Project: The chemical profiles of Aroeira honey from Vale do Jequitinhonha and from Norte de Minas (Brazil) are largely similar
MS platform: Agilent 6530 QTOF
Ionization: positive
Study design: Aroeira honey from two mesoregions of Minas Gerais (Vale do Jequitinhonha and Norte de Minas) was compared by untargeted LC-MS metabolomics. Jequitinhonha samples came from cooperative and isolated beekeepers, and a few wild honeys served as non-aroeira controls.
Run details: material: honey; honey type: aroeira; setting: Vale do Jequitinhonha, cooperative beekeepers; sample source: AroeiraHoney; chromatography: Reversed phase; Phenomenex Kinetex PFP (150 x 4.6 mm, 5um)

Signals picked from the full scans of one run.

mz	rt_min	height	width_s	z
327.134	11.04	9.1e2	7	-
323.139	11.05	3.3e3	4	-
287.148	11.05	1.6e3	4	-
144.044	11.06	1.5e3	10	-
179.071	11.06	1.0e3	11	-
198.128	11.07	1.6e3	25	-
104.107	11.07	9.5e2	25	-
271.119	11.07	9.5e2	4	-
213.041	11.08	9.1e2	7	-
325.114	11.08	9.0e2	11	-
397.139	11.09	3.4e3	5	-
201.124	11.09	1.6e3	23	-
274.174	11.09	1.3e3	5	-
126.967	11.09	1.2e3	38	-
261.041	11.09	1.1e3	6	-
311.142	11.09	8.7e2	8	-
335.102	11.09	2.9e3	13	-
365.110	11.09	2.4e3	6	-
221.085	11.09	1.4e3	6	-
201.078	11.09	1.2e3	3	-
387.161	11.09	1.1e3	3	-
228.063	11.09	9.1e2	4	-
179.142	11.10	1.6e3	11	-
387.096	11.10	1.4e3	5	-
351.135	11.10	1.3e3	4	-
203.081	11.10	1.3e3	7	-
348.120	11.10	1.3e3	11	-
268.067	11.10	1.0e3	7	-
391.127	11.10	9.9e2	3	-
235.166	11.10	8.9e2	10	-
247.087	11.11	1.8e3	7	-
385.148	11.11	1.5e3	10	-
135.078	11.11	1.1e3	14	-
149.098	11.11	9.8e2	7	-
144.103	11.11	9.3e2	10	-
169.142	11.11	8.9e2	4	-
285.131	11.12	1.6e3	7	-
305.159	11.12	9.6e2	10	-
287.144	11.13	2.1e3	6	-
152.902	11.13	1.2e3	14	-
305.099	11.13	1.2e3	5	-
127.072	11.13	1.1e3	10	-
245.138	11.14	1.5e3	3	-
344.151	11.14	1.2e3	4	-
473.831	11.14	8.8e2	5	-
148.039	11.15	1.3e3	6	-
158.059	11.15	1.3e3	3	-
308.087	11.15	1.3e3	5	-
231.105	11.15	1.1e3	3	-
420.200	11.15	1.5e3	6	-
223.070	11.15	1.1e3	7	-
170.997	11.15	1.1e3	23	-
657.367	11.16	2.6e3	4	1
340.179	11.16	2.6e3	4	2
162.055	11.16	1.2e3	5	-
120.043	11.16	1.2e3	5	-
348.160	11.16	1.1e3	6	-
217.051	11.16	1.1e3	4	-
943.992	11.16	1.0e3	30	-
204.981	11.16	9.3e2	5	-
194.859	11.16	9.3e2	13	-
123.116	11.17	2.3e3	9	-
683.326	11.17	2.1e3	3	1
444.244	11.17	1.5e3	6	-
309.121	11.17	1.4e3	5	-
297.240	11.18	1.9e3	17	-
362.217	11.18	1.8e3	5	-
449.790	11.18	1.5e3	36	-
153.091	11.18	1.3e3	7	-
548.328	11.18	9.9e2	6	-
209.119	11.18	9.5e2	5	-
133.065	11.18	9.2e2	9	-
182.191	11.19	1.6e3	8	-
137.964	11.19	1.4e3	3	-
223.093	11.19	8.7e2	11	-
165.092	11.20	2.3e3	6	-
483.176	11.20	2.1e3	7	1
151.112	11.20	1.4e3	6	-
459.165	11.20	1.4e3	4	-
116.977	11.20	1.4e3	2	-
269.136	11.20	1.3e3	5	-
347.165	11.20	1.2e3	6	-
207.031	11.20	1.2e3	4	-
387.160	11.20	1.0e3	4	-
289.128	11.20	9.8e2	5	-
251.089	11.20	2.0e3	8	-
111.009	11.20	1.2e3	5	-
198.130	11.20	9.8e2	6	-
160.991	11.21	2.7e3	7	-
248.091	11.21	1.5e3	5	-
268.063	11.21	1.1e3	17	-
108.080	11.22	3.3e3	75	-
299.142	11.22	2.6e3	5	-
159.084	11.22	1.3e3	15	-
229.144	11.22	1.3e3	12	-
350.102	11.22	1.2e3	15	-
267.112	11.22	1.1e3	3	-
312.124	11.22	1.1e3	4	-
111.045	11.22	1.0e3	22	-
313.173	11.22	1.0e3	11	-
441.295	11.22	9.3e2	8	-
116.974	11.24	1.8e3	7	-
150.127	11.24	1.4e3	9	-
923.013	11.25	2.9e3	56	-
317.117	11.25	1.2e3	27	-
361.185	11.25	1.1e3	6	-
153.132	11.25	9.4e2	8	-
333.154	11.26	2.9e3	6	-
146.060	11.26	1.2e3	10	-
334.164	11.26	9.4e2	3	-
144.045	11.26	2.3e3	5	-
239.125	11.26	2.0e3	4	-
317.122	11.26	1.3e3	7	-
122.130	11.26	1.2e3	6	-
331.111	11.26	9.5e2	6	-
162.112	11.27	1.3e3	7	-
124.991	11.27	1.2e3	7	-
473.828	11.27	9.1e2	44	-
251.126	11.27	9.0e2	3	-
243.122	11.28	1.3e3	5	-
207.033	11.28	1.2e3	11	-
289.129	11.28	1.0e3	4	-
215.128	11.28	8.6e2	6	-
271.116	11.29	9.2e2	7	-
253.104	11.30	2.0e3	7	-
261.131	11.30	1.2e3	10	-
109.101	11.31	2.7e3	10	-
446.798	11.31	1.1e3	10	-
239.127	11.31	1.1e3	3	-
377.177	11.31	9.4e2	5	-
135.116	11.31	1.2e3	18	-
349.183	11.31	1.2e3	6	-
299.112	11.32	1.4e3	5	-
211.130	11.32	1.3e3	6	-
144.102	11.32	1.1e3	21	-
211.066	11.32	1.1e3	5	-
153.126	11.32	1.0e3	4	-
109.067	11.32	1.0e3	4	-
277.069	11.32	9.9e2	8	-
305.159	11.32	9.6e2	5	-
167.106	11.32	9.1e2	12	-
143.061	11.32	9.0e2	10	-
271.150	11.33	1.8e3	8	-
371.148	11.33	1.6e3	4	-
348.086	11.33	1.5e3	12	-
123.116	11.33	1.4e3	7	-
141.092	11.33	1.4e3	8	-
179.142	11.33	1.3e3	13	-
195.100	11.33	1.1e3	4	-
382.147	11.33	9.9e2	12	-
255.267	11.33	9.1e2	5	-
423.153	11.33	8.9e2	4	-
133.050	11.34	9.2e2	10	-
127.023	11.34	9.2e2	3	-
120.954	11.34	8.8e2	56	-
287.118	11.34	8.7e2	4	-
362.191	11.35	3.1e3	5	2
477.820	11.35	1.2e3	5	-
365.107	11.35	1.1e3	3	-
391.229	11.35	9.1e2	7	-
387.189	11.36	1.7e3	4	-
701.394	11.36	1.4e3	5	1
388.164	11.36	1.3e3	4	-
370.168	11.36	1.2e3	4	-
179.069	11.36	1.1e3	33	-
353.300	11.36	1.1e3	4	-
144.083	11.36	9.1e2	5	-
261.044	11.37	1.2e3	6	-
239.123	11.37	1.1e3	5	-
221.117	11.37	9.6e2	18	-
393.298	11.38	1.9e3	19	-
363.113	11.38	1.9e3	13	-
111.091	11.38	1.3e3	9	-
351.155	11.38	1.1e3	6	-
242.989	11.38	8.7e2	8	-
108.057	11.39	3.1e3	5	-
297.239	11.39	2.5e3	47	-
369.062	11.39	1.9e3	6	-
227.014	11.39	1.6e3	4	-
245.077	11.39	1.6e3	9	-
249.074	11.39	1.5e3	3	-
211.061	11.39	1.4e3	13	-
213.043	11.39	1.2e3	7	-
467.187	11.39	1.1e3	5	-
202.011	11.39	1.1e3	6	-
421.203	11.39	9.9e2	5	-
194.996	11.39	8.8e2	5	-
597.310	11.40	2.9e3	5	1
414.270	11.40	1.9e3	19	-
385.079	11.40	1.8e3	4	-
209.008	11.40	1.8e3	4	-
221.066	11.40	1.8e3	3	-
365.107	11.40	1.7e3	16	-
483.171	11.40	1.6e3	6	1
348.121	11.40	1.6e3	14	-
107.049	11.40	1.5e3	6	-
163.007	11.40	1.5e3	4	-
222.021	11.40	1.4e3	4	-
287.019	11.40	1.4e3	4	-
240.993	11.40	1.4e3	5	-
